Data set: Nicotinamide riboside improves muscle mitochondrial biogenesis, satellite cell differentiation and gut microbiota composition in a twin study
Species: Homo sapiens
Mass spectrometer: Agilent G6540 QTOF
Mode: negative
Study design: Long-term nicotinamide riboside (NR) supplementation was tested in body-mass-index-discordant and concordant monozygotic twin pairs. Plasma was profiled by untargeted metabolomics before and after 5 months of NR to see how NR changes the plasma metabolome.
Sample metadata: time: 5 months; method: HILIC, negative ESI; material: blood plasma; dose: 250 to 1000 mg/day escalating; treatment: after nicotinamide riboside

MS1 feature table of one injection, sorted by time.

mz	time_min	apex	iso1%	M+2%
312.993	3.40	8.2e2	-	-
557.002	3.40	8.1e2	-	-
576.998	3.40	8.0e2	-	-
780.286	3.40	7.9e2	-	-
702.995	3.40	7.8e2	-	-
544.991	3.40	7.8e2	-	-
757.003	3.40	7.6e2	-	-
368.993	3.41	1.1e3	-	-
599.001	3.41	1.1e3	-	-
286.995	3.41	1.0e3	-	-
481.002	3.41	9.8e2	-	-
608.999	3.41	9.3e2	-	-
486.995	3.41	9.0e2	-	-
320.997	3.41	8.8e2	-	-
913.009	3.41	8.6e2	-	-
817.002	3.41	8.3e2	-	-
652.998	3.41	8.2e2	-	-
594.993	3.41	8.0e2	-	-
503.002	3.41	7.9e2	-	-
512.995	3.41	7.8e2	-	-
252.990	3.41	7.7e2	-	-
160.842	3.41	7.5e2	-	-
416.997	3.42	1.2e3	-	-
623.000	3.42	1.1e3	-	-
713.003	3.42	1.1e3	-	-
717.003	3.42	9.8e2	-	-
553.001	3.42	9.7e2	-	-
580.999	3.42	9.6e2	-	-
136.863	3.42	9.6e2	-	-
362.997	3.42	9.2e2	-	-
442.992	3.42	9.2e2	-	-
404.995	3.42	9.2e2	-	-
805.003	3.42	8.1e2	-	-
733.004	3.42	8.1e2	-	-
256.766	3.42	8.0e2	-	-
672.994	3.42	7.9e2	-	-
800.997	3.42	7.8e2	-	-
927.005	3.42	7.7e2	-	-
414.994	3.43	1.1e3	-	-
516.997	3.43	1.1e3	-	-
584.999	3.43	1.0e3	-	-
705.002	3.43	1.0e3	-	-
589.000	3.43	9.7e2	-	-
661.003	3.43	9.5e2	-	-
689.002	3.43	9.4e2	-	-
658.997	3.43	8.8e2	-	-
723.006	3.43	8.4e2	-	-
813.008	3.43	8.1e2	-	-
929.007	3.43	7.8e2	-	-
727.005	3.43	7.7e2	-	-
751.008	3.43	7.6e2	-	-
811.003	3.43	7.6e2	-	-
302.991	3.44	1.1e3	-	-
546.998	3.44	1.1e3	-	-
423.001	3.44	9.9e2	-	-
596.998	3.44	9.8e2	-	-
615.001	3.44	9.6e2	-	-
654.998	3.44	8.8e2	-	-
635.012	3.44	8.7e2	-	-
446.997	3.44	8.6e2	-	-
162.840	3.44	8.3e2	-	-
691.003	3.44	8.1e2	-	-
482.995	3.45	1.1e3	-	-
851.006	3.45	1.0e3	-	-
525.001	3.45	1.0e3	-	-
542.992	3.45	1.0e3	-	-
523.001	3.45	9.4e2	-	-
444.996	3.45	9.4e2	-	-
480.563	3.45	9.4e2	-	-
559.002	3.45	9.3e2	-	-
479.002	3.45	9.2e2	-	-
494.998	3.45	8.7e2	-	-
619.000	3.45	8.7e2	-	-
695.004	3.45	7.8e2	-	-
719.006	3.45	7.7e2	-	-
376.993	3.46	1.1e3	-	-
250.993	3.46	1.1e3	-	-
484.998	3.46	1.1e3	-	-
462.997	3.46	1.0e3	-	-
336.994	3.46	1.0e3	-	-
666.996	3.46	1.0e3	-	-
316.991	3.46	9.9e2	-	-
449.000	3.46	9.8e2	-	-
639.005	3.46	9.3e2	-	-
663.002	3.46	9.2e2	-	-
382.995	3.47	1.1e3	-	-
520.998	3.47	1.1e3	-	-
620.994	3.47	8.7e2	-	-
346.994	3.47	8.5e2	-	-
795.002	3.47	8.5e2	-	-
460.993	3.47	8.4e2	-	-
526.997	3.47	8.2e2	-	-
240.991	3.47	8.1e2	-	-
322.991	3.48	1.1e3	-	-
500.998	3.48	1.1e3	-	-
534.996	3.48	1.0e3	-	-
551.000	3.48	1.0e3	-	-
574.998	3.48	9.1e2	-	-
561.002	3.48	8.6e2	-	-
743.001	3.48	7.8e2	-	-
464.997	3.49	1.2e3	-	-
394.997	3.49	1.0e3	-	-
510.999	3.49	1.0e3	-	-
378.994	3.49	1.0e3	-	-
527.003	3.49	8.7e2	-	-
505.003	3.49	8.5e2	-	-
529.002	3.49	8.1e2	-	-
741.002	3.49	8.0e2	-	-
773.006	3.49	7.8e2	-	-
679.003	3.49	7.6e2	-	-
785.003	3.49	7.5e2	-	-
399.003	3.49	7.5e2	-	-
538.998	3.50	1.0e3	-	-
522.997	3.50	9.9e2	-	-
530.994	3.50	9.8e2	-	-
430.996	3.50	9.7e2	-	-
677.003	3.50	9.4e2	-	-
673.002	3.50	9.0e2	-	-
699.005	3.50	8.6e2	-	-
474.997	3.50	8.6e2	-	-
286.982	3.50	8.4e2	-	-
434.993	3.51	1.1e3	-	-
370.996	3.51	1.0e3	-	-
619.008	3.51	9.1e2	-	-
426.997	3.51	9.0e2	-	-
292.989	3.51	8.8e2	-	-
298.998	3.51	8.3e2	-	-
683.003	3.51	8.2e2	-	-
344.994	3.51	8.1e2	-	-
458.996	3.51	8.1e2	-	-
841.012	3.51	7.9e2	-	-
376.989	3.52	1.1e3	-	-
480.996	3.52	9.8e2	-	-
310.993	3.52	8.0e2	-	-
591.000	3.53	1.1e3	-	-
696.996	3.53	9.5e2	-	-
444.990	3.53	8.6e2	-	-
745.002	3.53	8.6e2	-	-
660.997	3.53	7.9e2	-	-
540.993	3.54	1.0e3	-	-
532.998	3.54	9.4e2	-	-
404.996	3.54	9.4e2	-	-
705.002	3.54	8.9e2	-	-
731.002	3.54	8.6e2	-	-
352.993	3.54	7.9e2	-	-
424.991	3.55	1.1e3	-	-
429.001	3.55	1.0e3	-	-
452.993	3.55	1.0e3	-	-
290.990	3.55	9.6e2	-	-
535.003	3.55	9.3e2	-	-
342.984	3.55	9.3e2	-	-
392.990	3.55	9.3e2	-	-
643.000	3.55	9.2e2	-	-
280.986	3.56	9.6e2	-	-
648.995	3.56	9.6e2	-	-
388.995	3.56	9.4e2	-	-
607.002	3.56	9.2e2	-	-
332.999	3.56	9.1e2	-	-
364.994	3.56	8.5e2	-	-
586.998	3.56	8.4e2	-	-
594.991	3.56	7.7e2	-	-
338.996	3.57	9.6e2	-	-
537.006	3.57	9.4e2	-	-
545.002	3.57	9.2e2	-	-
568.998	3.57	8.9e2	-	-
669.003	3.57	8.5e2	-	-
504.998	3.58	1.1e3	-	-
563.002	3.58	9.5e2	-	-
601.005	3.59	9.8e2	-	-
569.007	3.59	9.3e2	-	-
378.999	3.59	8.6e2	-	-
435.001	3.59	8.2e2	-	-
729.002	3.59	8.2e2	-	-
682.994	3.59	7.9e2	-	-
508.993	3.60	1.1e3	-	-
432.997	3.60	1.1e3	-	-
330.983	3.60	8.8e2	-	-
641.000	3.60	8.4e2	-	-
180.990	3.60	8.2e2	-	-
762.996	3.60	7.7e2	-	-
426.989	3.61	1.2e3	-	-
418.990	3.61	1.1e3	-	-
694.995	3.61	8.5e2	-	-
248.996	3.61	8.5e2	-	-
444.995	3.61	8.1e2	-	-
789.004	3.61	7.9e2	-	-
320.999	3.61	7.6e2	-	-
458.991	3.62	1.2e3	-	-
436.998	3.62	1.0e3	-	-
701.002	3.62	8.9e2	-	-
544.993	3.62	8.5e2	-	-
643.004	3.62	8.3e2	-	-
342.989	3.62	8.0e2	-	-
312.988	3.62	7.7e2	-	-
474.996	3.62	7.7e2	-	-
218.989	3.63	1.1e3	-	-
436.991	3.63	1.0e3	-	-
492.994	3.63	1.0e3	-	-
560.995	3.63	9.4e2	-	-
548.995	3.63	8.7e2	-	-
328.987	3.63	7.7e2	-	-
608.997	3.63	7.5e2	-	-
340.994	3.64	9.7e2	-	-
468.996	3.64	9.7e2	-	-
502.997	3.64	8.8e2	-	-
538.990	3.64	8.5e2	-	-
714.999	3.64	7.9e2	-	-
684.996	3.64	7.5e2	-	-
296.997	3.65	1.0e3	-	-
346.997	3.65	9.5e2	-	-
307.000	3.65	9.4e2	-	-
659.006	3.65	9.4e2	-	-
553.000	3.65	9.1e2	-	-
252.991	3.65	9.0e2	-	-
781.000	3.65	8.6e2	-	-
394.989	3.65	8.0e2	-	-
404.995	3.65	7.9e2	-	-
823.004	3.65	7.7e2	-	-
471.000	3.66	9.7e2	-	-
428.994	3.66	9.4e2	-	-
600.993	3.66	9.3e2	-	-
376.993	3.66	9.1e2	-	-
688.998	3.66	8.8e2	-	-
697.010	3.66	8.7e2	-	-
113.989	3.66	8.1e2	-	-
656.995	3.66	7.5e2	-	-
534.998	3.68	1.1e3	-	-
566.999	3.68	1.1e3	-	-
344.985	3.68	1.1e3	-	-
579.004	3.68	1.0e3	-	-
366.995	3.68	9.8e2	-	-
380.995	3.68	9.3e2	-	-
226.995	3.68	9.1e2	-	-
412.996	3.68	9.0e2	-	-
448.994	3.68	8.7e2	-	-
602.998	3.69	1.1e3	-	-
514.999	3.69	9.9e2	-	-
476.997	3.69	8.5e2	-	-
917.005	3.69	8.1e2	-	-
526.997	3.70	1.1e3	-	-
843.007	3.70	8.6e2	-	-
336.990	3.70	8.6e2	-	-
655.004	3.70	8.3e2	-	-
498.992	3.70	8.1e2	-	-
671.002	3.70	8.1e2	-	-
435.000	3.70	7.8e2	-	-
791.014	3.70	7.5e2	-	-
466.996	3.71	1.0e3	-	-
280.988	3.71	8.4e2	-	-
640.993	3.71	7.6e2	-	-
661.003	3.72	9.7e2	-	-
568.999	3.72	9.1e2	-	-
523.001	3.72	9.0e2	-	-
541.000	3.72	9.0e2	-	-
487.001	3.72	8.8e2	-	-
302.988	3.72	8.5e2	-	-
570.998	3.73	1.1e3	-	-
698.995	3.73	1.1e3	-	-
316.994	3.73	1.1e3	-	-
386.990	3.73	1.0e3	-	-
410.991	3.73	9.7e2	-	-
424.996	3.73	9.5e2	-	-
475.002	3.73	9.4e2	-	-
306.997	3.73	9.3e2	-	-
793.004	3.73	8.7e2	-	-
863.005	3.73	7.5e2	-	-
354.986	3.74	1.2e3	-	-
488.996	3.74	9.7e2	-	-
524.997	3.74	9.6e2	-	-
292.987	3.74	8.5e2	-	-
711.005	3.74	8.1e2	-	-
847.000	3.74	7.8e2	-	-
851.003	3.74	7.7e2	-	-
746.989	3.74	7.5e2	-	-
388.991	3.75	1.1e3	-	-
186.104	3.75	1.0e3	-	-
482.996	3.75	9.9e2	-	-
576.998	3.75	9.8e2	-	-
506.995	3.75	9.7e2	-	-
416.993	3.75	9.5e2	-	-
605.006	3.75	8.1e2	-	-
420.998	3.75	8.0e2	-	-
683.000	3.76	1.0e3	-	-
657.001	3.76	9.7e2	-	-
499.000	3.76	9.5e2	-	-
530.996	3.76	9.5e2	-	-
677.001	3.76	8.8e2	-	-
619.003	3.76	8.5e2	-	-
718.999	3.76	7.8e2	-	-
803.001	3.76	7.5e2	-	-
630.998	3.77	9.7e2	-	-
470.996	3.77	8.3e2	-	-
529.000	3.77	8.2e2	-	-
709.008	3.77	7.5e2	-	-
564.992	3.78	9.7e2	-	-
518.995	3.78	9.3e2	-	-
485.001	3.78	9.2e2	-	-
574.998	3.78	8.7e2	-	-
596.996	3.78	8.1e2	-	-
118.993	3.78	7.9e2	-	-
759.004	3.78	7.8e2	-	-
735.003	3.78	7.8e2	-	-
799.006	3.78	7.6e2	-	-
456.995	3.79	1.2e3	-	-
747.002	3.79	8.6e2	-	-
672.998	3.79	8.4e2	-	-
588.996	3.79	8.4e2	-	-
662.997	3.79	8.4e2	-	-
414.990	3.79	8.3e2	-	-
763.004	3.79	8.3e2	-	-
436.999	3.79	8.1e2	-	-
598.998	3.80	1.0e3	-	-
562.993	3.80	9.3e2	-	-
664.999	3.80	8.6e2	-	-
119.035	3.80	8.4e2	-	-
446.991	3.80	8.2e2	-	-
560.994	3.80	7.8e2	-	-
700.994	3.80	7.8e2	-	-
420.993	3.80	7.6e2	-	-
502.997	3.81	1.0e3	-	-
556.996	3.81	9.3e2	-	-
354.992	3.81	9.2e2	-	-
348.996	3.81	8.8e2	-	-
366.986	3.81	8.7e2	-	-
693.004	3.81	7.9e2	-	-
720.997	3.81	7.8e2	-	-
550.994	3.82	1.0e3	-	-
444.996	3.82	9.7e2	-	-
434.994	3.82	9.1e2	-	-
744.999	3.82	9.0e2	-	-
923.005	3.82	8.0e2	-	-
783.006	3.82	7.5e2	-	-
372.996	3.83	1.0e3	-	-
368.991	3.83	9.4e2	-	-
551.004	3.83	9.1e2	-	-
492.993	3.83	9.0e2	-	-
452.995	3.83	8.4e2	-	-
238.997	3.84	9.6e2	-	-
681.001	3.84	9.4e2	-	-
590.993	3.84	8.5e2	-	-
332.998	3.84	7.9e2	-	-
328.992	3.84	7.6e2	-	-
344.983	3.85	9.9e2	-	-
537.002	3.85	8.8e2	-	-
505.004	3.85	8.4e2	-	-
807.007	3.85	7.6e2	-	-
376.991	3.86	1.1e3	-	-
558.992	3.86	9.9e2	-	-
638.999	3.87	9.8e2	-	-
506.996	3.87	9.0e2	-	-
402.999	3.87	8.8e2	-	-
515.005	3.87	8.4e2	-	-
1033.991	3.87	8.4e2	58	-
644.986	3.87	8.2e2	-	-
302.988	3.87	8.0e2	-	-
336.986	3.87	7.5e2	-	-
696.999	3.87	7.5e2	-	-
444.987	3.87	7.5e2	-	-
334.990	3.88	7.7e2	-	-
659.000	3.88	7.7e2	-	-
741.002	3.88	7.5e2	-	-
715.005	3.89	8.8e2	-	-
552.993	3.89	8.3e2	-	-
312.992	3.89	7.7e2	-	-
500.997	3.90	1.1e3	-	-
470.995	3.90	9.9e2	-	-
192.991	3.90	8.9e2	-	-
360.993	3.90	8.8e2	-	-
542.997	3.90	8.7e2	-	-
424.989	3.91	1.1e3	-	-
462.997	3.91	1.0e3	-	-
250.994	3.91	1.0e3	-	-
426.987	3.91	9.5e2	-	-
619.002	3.91	9.1e2	-	-
228.991	3.91	8.2e2	-	-
266.989	3.91	7.8e2	-	-
579.007	3.91	7.6e2	-	-
352.992	3.92	9.1e2	-	-
314.989	3.92	8.7e2	-	-
486.999	3.93	1.1e3	-	-
475.002	3.93	1.0e3	-	-
384.991	3.93	8.8e2	-	-
642.989	3.93	8.3e2	-	-
707.013	3.93	7.9e2	-	-
580.993	3.94	1.0e3	-	-
435.000	3.94	8.9e2	-	-
274.994	3.94	8.6e2	-	-
540.994	3.94	8.3e2	-	-
627.006	3.94	7.8e2	-	-
624.992	3.94	7.7e2	-	-
536.997	3.95	8.9e2	-	-
649.001	3.95	8.5e2	-	-
446.988	3.95	8.1e2	-	-
643.004	3.95	7.7e2	-	-
284.995	3.95	7.5e2	-	-
634.998	3.96	9.8e2	-	-
338.990	3.96	9.7e2	-	-
380.995	3.96	9.0e2	-	-
472.996	3.96	8.6e2	-	-
557.001	3.96	8.6e2	-	-
